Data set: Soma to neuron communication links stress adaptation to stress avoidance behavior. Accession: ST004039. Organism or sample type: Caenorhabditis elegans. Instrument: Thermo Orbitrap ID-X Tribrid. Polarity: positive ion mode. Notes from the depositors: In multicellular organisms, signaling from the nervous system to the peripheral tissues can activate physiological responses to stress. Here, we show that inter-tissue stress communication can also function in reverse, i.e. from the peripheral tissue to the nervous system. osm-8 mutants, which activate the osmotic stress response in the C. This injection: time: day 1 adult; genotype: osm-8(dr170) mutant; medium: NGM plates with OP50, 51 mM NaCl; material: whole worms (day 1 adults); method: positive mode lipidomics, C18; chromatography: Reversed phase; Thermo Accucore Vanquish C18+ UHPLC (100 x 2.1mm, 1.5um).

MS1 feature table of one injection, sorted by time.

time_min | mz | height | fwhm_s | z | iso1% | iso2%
4.58 | 326.305 | 1.5e5 | 6 | - | - | -
4.58 | 416.337 | 1.2e5 | 27 | - | - | -
4.58 | 754.501 | 1.1e5 | 9 | - | - | -
4.58 | 512.307 | 1.0e5 | 17 | - | - | -
4.60 | 818.554 | 6.8e5 | 17 | 1 | 52 | -
4.60 | 673.101 | 6.0e5 | 9 | - | - | -
4.60 | 444.368 | 4.3e5 | 8 | - | - | -
4.60 | 676.933 | 3.9e5 | 8 | - | - | -
4.60 | 728.814 | 3.5e5 | 14 | 3 | 136 | -
4.60 | 504.827 | 2.6e5 | 6 | - | - | -
4.60 | 421.292 | 2.2e5 | 8 | - | - | -
4.60 | 868.569 | 2.0e5 | 20 | - | - | -
4.60 | 1352.859 | 1.8e5 | 6 | 1 | 70 | -
4.60 | 546.862 | 1.6e5 | 15 | 2 | 89 | -
4.60 | 272.186 | 1.4e5 | 420 | - | - | -
4.60 | 342.227 | 9.4e4 | 33 | - | - | -
4.60 | 274.201 | 9.2e4 | 47 | - | - | -
4.60 | 504.280 | 9.2e4 | 24 | - | - | -
4.63 | 672.432 | 7.7e5 | 17 | - | - | -
4.63 | 774.528 | 3.3e5 | 32 | 1 | 45 | -
4.63 | 842.532 | 3.2e5 | 9 | 1 | 55 | -
4.63 | 1222.257 | 1.3e5 | 15 | - | - | -
4.65 | 474.314 | 5.8e5 | 6 | 1 | 35 | -
4.65 | 519.371 | 5.4e5 | 8 | 1 | 33 | -
4.65 | 812.543 | 4.4e5 | 32 | - | - | -
4.65 | 561.418 | 2.9e5 | 6 | - | - | -
4.65 | 385.237 | 2.2e5 | 6 | - | - | -
4.65 | 532.366 | 1.8e5 | 6 | - | - | -
4.65 | 528.405 | 1.1e5 | 6 | - | - | -
4.65 | 742.502 | 1.0e5 | 26 | - | - | -
4.68 | 885.367 | 3.7e5 | 8 | 1 | 54 | -
4.68 | 491.340 | 1.9e5 | 6 | - | - | -
4.68 | 367.227 | 1.0e5 | 6 | - | - | -
4.68 | 486.452 | 9.3e4 | 27 | - | - | -
4.68 | 402.321 | 9.0e4 | 17 | - | - | -
4.70 | 930.425 | 3.3e5 | 6 | - | - | -
4.70 | 853.541 | 2.6e5 | 9 | - | - | -
4.70 | 628.195 | 1.8e5 | 11 | - | - | -
4.70 | 860.565 | 1.5e5 | 11 | - | - | -
4.70 | 460.363 | 1.3e5 | 76 | - | - | -
